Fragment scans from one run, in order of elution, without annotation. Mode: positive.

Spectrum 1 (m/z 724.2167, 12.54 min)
425.0756:100 351.0569:91 217.0713:35 393.1040:33 499.0946:25 467.1213:12 299.0618:11 225.0434:8 161.0631:6 91.0574:6 291.0903:4

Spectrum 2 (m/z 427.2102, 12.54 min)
427.2101:100 386.1819:91 142.9385:15 324.3264:15 385.1794:10

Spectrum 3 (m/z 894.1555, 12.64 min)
299.0617:100 91.0574:87 167.0555:80 415.0367:58 225.0432:57 359.0281:50 223.0638:44 344.9768:43 149.0447:35 475.0037:31 239.0953:30 285.0102:28 355.0707:20 357.0489:20

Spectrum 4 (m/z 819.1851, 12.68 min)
91.0573:100 167.0556:49 149.0452:25 361.0259:24 362.0266:23 299.0624:22 169.0517:22 346.9744:21 417.0363:21 301.0599:20 300.0610:19 717.1528:19 239.0953:19 722.5095:17

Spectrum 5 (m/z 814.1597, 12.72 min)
418.9952:100 91.0575:98 167.0555:78 359.0289:48 299.0619:43 415.0363:38 344.9763:34 420.9933:34 285.0098:33 225.0431:30 149.0448:27 489.0557:25 131.0523:25 239.0950:20

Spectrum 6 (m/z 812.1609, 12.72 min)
418.9952:100 91.0574:26 489.0558:25 400.9844:18 167.0554:12 344.9764:10 415.0385:9 299.0620:7 402.9635:6 547.1324:6 149.0446:5

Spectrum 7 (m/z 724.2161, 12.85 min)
217.0712:100 425.0754:68 647.1319:42 161.0629:23 351.0567:18 689.1788:12 291.0897:11 499.0940:10 143.0523:8

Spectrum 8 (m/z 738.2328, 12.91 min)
217.0715:100 425.0757:65 647.1330:37 161.0631:22 351.0568:16 499.0964:12 689.1808:12 291.0897:10 91.0575:7 217.0925:5 143.0522:5 299.0620:4

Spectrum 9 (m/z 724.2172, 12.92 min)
217.0712:100 425.0759:89 647.1326:38 161.0630:21 351.0562:15 367.1927:12 291.0914:11 499.0921:10 689.1714:9 385.1810:9 414.8290:8 109.1011:7 134.1754:7 143.0524:7

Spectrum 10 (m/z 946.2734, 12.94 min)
217.0713:100 351.0572:65 425.0754:38 161.0634:28 573.1164:19 91.0576:17 499.0934:17 299.0618:17 285.0104:13 291.0909:13 167.0561:12 647.1331:12 355.0708:12 869.1879:10

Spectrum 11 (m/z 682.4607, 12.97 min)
647.4230:100 591.3602:88 535.2977:50 479.2354:39 497.2448:23 423.1720:22 609.3724:17 553.3071:14 367.1098:9 665.4353:8 439.2036:7 327.0776:5 383.1410:5

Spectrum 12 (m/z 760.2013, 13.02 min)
355.0699:100 299.0619:86 285.0100:55 223.0638:42 91.0575:40 225.0431:36 371.1018:27 359.0284:25 429.0906:16 281.0511:12 167.0557:9 297.0833:8 663.4656:8 373.0809:7

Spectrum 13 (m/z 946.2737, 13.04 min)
217.0714:100 351.0568:82 425.0753:50 573.1119:20 291.0896:20 91.0574:18 647.1290:18 499.0956:16 299.0616:14 355.0704:11 161.0632:10 869.1871:9 259.7178:8 285.0114:8

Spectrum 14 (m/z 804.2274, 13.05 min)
237.0795:100 285.0098:43 91.0577:26 359.0285:21 285.2419:16 325.0773:15 418.9946:14 167.0556:14 355.0695:14 299.0623:11 268.9781:10 239.0949:10 344.9753:10 415.0381:7

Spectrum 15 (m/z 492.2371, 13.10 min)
492.2365:100 448.2469:98 224.9442:70 410.2620:5 288.9222:4

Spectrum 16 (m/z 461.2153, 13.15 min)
415.1829:100 397.1717:24 248.9007:23 433.1935:18 266.9109:12 379.1612:7 324.8942:6 220.9054:5 192.9112:5

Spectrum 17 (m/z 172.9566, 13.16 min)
150.0143:100 122.0193:65 149.9405:48 132.0036:22 131.9299:20 90.9033:20 99.0033:12

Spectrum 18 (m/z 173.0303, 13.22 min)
150.0143:100 122.0193:63 149.9405:26 132.0036:22 99.0033:12 131.9298:11 90.9033:10 173.0301:4

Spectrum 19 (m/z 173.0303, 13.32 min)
150.0142:100 122.0192:63 132.0036:20 149.9404:17 99.0033:11 90.9032:7 131.9297:6

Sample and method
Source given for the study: environmental samples
MS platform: Q Exactive
Study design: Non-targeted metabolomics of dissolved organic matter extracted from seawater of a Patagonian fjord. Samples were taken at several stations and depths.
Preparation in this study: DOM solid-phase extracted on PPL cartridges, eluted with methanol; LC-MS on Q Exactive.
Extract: PPL solid-phase extraction, methanol
Material: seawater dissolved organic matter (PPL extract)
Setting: water depth 900 m
Project: DOM - Patagonia Fjord
